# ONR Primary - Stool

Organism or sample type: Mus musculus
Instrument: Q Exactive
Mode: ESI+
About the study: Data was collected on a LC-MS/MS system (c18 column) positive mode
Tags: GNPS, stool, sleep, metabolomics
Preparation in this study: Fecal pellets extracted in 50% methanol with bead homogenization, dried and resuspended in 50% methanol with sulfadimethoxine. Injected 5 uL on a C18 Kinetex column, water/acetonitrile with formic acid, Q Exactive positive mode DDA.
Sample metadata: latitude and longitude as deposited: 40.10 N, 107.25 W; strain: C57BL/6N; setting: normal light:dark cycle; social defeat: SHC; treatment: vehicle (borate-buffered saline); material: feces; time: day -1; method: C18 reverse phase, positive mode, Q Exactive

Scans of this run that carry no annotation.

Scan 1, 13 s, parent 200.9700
	m=200.9727;h=25
	m=191.9895;h=6
	m=190.9885;h=100
	m=172.9780;h=13
	m=162.9937;h=26
	m=153.0093;h=11
	m=144.9830;h=3
	m=141.1022;h=2
	m=134.9987;h=27
	m=116.9881;h=4
	m=84.9597;h=5

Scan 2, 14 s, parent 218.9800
	m=218.9837;h=100
	m=201.9736;h=2
	m=200.9728;h=16
	m=191.9897;h=2
	m=190.9886;h=20
	m=182.9617;h=1
	m=172.9779;h=2
	m=162.9938;h=3
	m=153.0093;h=1
	m=147.0139;h=1
	m=134.9988;h=4
	m=130.0860;h=1
	m=129.0031;h=1
	m=116.9880;h=1
	m=84.9597;h=2
	m=84.0809;h=2

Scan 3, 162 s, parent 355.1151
	m=355.1148;h=100
	m=219.1120;h=9
	m=196.1460;h=21
	m=152.0713;h=22
	m=150.0548;h=25
	m=144.9867;h=10
	m=137.0591;h=11
	m=105.0693;h=11
	m=86.0966;h=13
	m=84.0811;h=21
	m=83.0606;h=10
	m=70.0655;h=14
	m=59.9040;h=9

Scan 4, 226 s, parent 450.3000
	m=450.2979;h=63
	m=156.0766;h=47
	m=110.0714;h=100
	m=93.0700;h=5
	m=54.0118;h=3

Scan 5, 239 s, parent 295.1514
	m=295.1498;h=100
	m=277.2159;h=12
	m=249.1628;h=7
	m=211.1139;h=6
	m=172.8956;h=5
	m=165.1276;h=9
	m=151.1117;h=9
	m=125.0963;h=6
	m=109.1014;h=8
	m=107.0855;h=8
	m=105.0699;h=6
	m=99.0806;h=6
	m=97.8684;h=4
	m=95.0856;h=9
	m=93.0704;h=7
	m=83.0489;h=4
	m=81.0702;h=10
	m=71.0858;h=5
	m=69.0698;h=5
	m=67.0546;h=10

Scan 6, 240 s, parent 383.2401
	m=178.1802;h=65
	m=165.1266;h=58
	m=107.0848;h=55
	m=93.0703;h=57
	m=91.8760;h=55
	m=81.0701;h=59
	m=74.0716;h=100

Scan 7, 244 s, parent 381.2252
	m=381.2214;h=100
	m=175.1484;h=8
	m=119.0858;h=7
	m=93.0701;h=8
	m=74.9091;h=5
	m=72.0812;h=6

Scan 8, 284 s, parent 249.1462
	m=249.1458;h=100
	m=226.1494;h=5
	m=203.1797;h=6
	m=175.1475;h=6
	m=161.1331;h=8
	m=121.1013;h=7
	m=119.0858;h=5
	m=109.1012;h=9
	m=105.0702;h=7
	m=95.0859;h=7
	m=81.0699;h=10
	m=67.0548;h=7
	m=55.9653;h=4
	m=53.0072;h=4

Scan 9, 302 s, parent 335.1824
	m=335.1837;h=100
	m=170.8341;h=4
	m=80.0495;h=10
	m=50.9537;h=3

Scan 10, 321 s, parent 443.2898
	m=443.2871;h=100
	m=239.9966;h=7
	m=193.0082;h=9
	m=149.1324;h=8
	m=147.1166;h=9
	m=145.1006;h=11
	m=135.1169;h=8
	m=119.0854;h=13
	m=109.1013;h=10
	m=107.1020;h=7
	m=95.0855;h=18
	m=91.9120;h=11
	m=85.0286;h=13
	m=83.0857;h=7
	m=54.0648;h=5
	m=53.0361;h=6

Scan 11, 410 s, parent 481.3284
	m=481.3285;h=100
	m=338.2559;h=5
	m=126.0215;h=12
	m=111.8767;h=3

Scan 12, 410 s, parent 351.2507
	m=351.2508;h=100
	m=333.2812;h=3
	m=223.1302;h=4
	m=123.0439;h=55
	m=84.8881;h=2

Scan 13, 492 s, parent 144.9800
	m=144.9821;h=4
	m=121.9662;h=100
	m=120.9651;h=3
	m=103.9556;h=14
	m=62.9294;h=20

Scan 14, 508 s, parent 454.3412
	m=454.3413;h=100
	m=305.2810;h=11
	m=299.7829;h=3
	m=172.0498;h=19

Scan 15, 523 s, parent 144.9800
	m=144.9822;h=2
	m=121.9661;h=100
	m=103.9556;h=12
	m=62.9295;h=17

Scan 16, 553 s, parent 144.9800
	m=144.9822;h=3
	m=121.9661;h=100
	m=103.9556;h=14
	m=62.9295;h=20
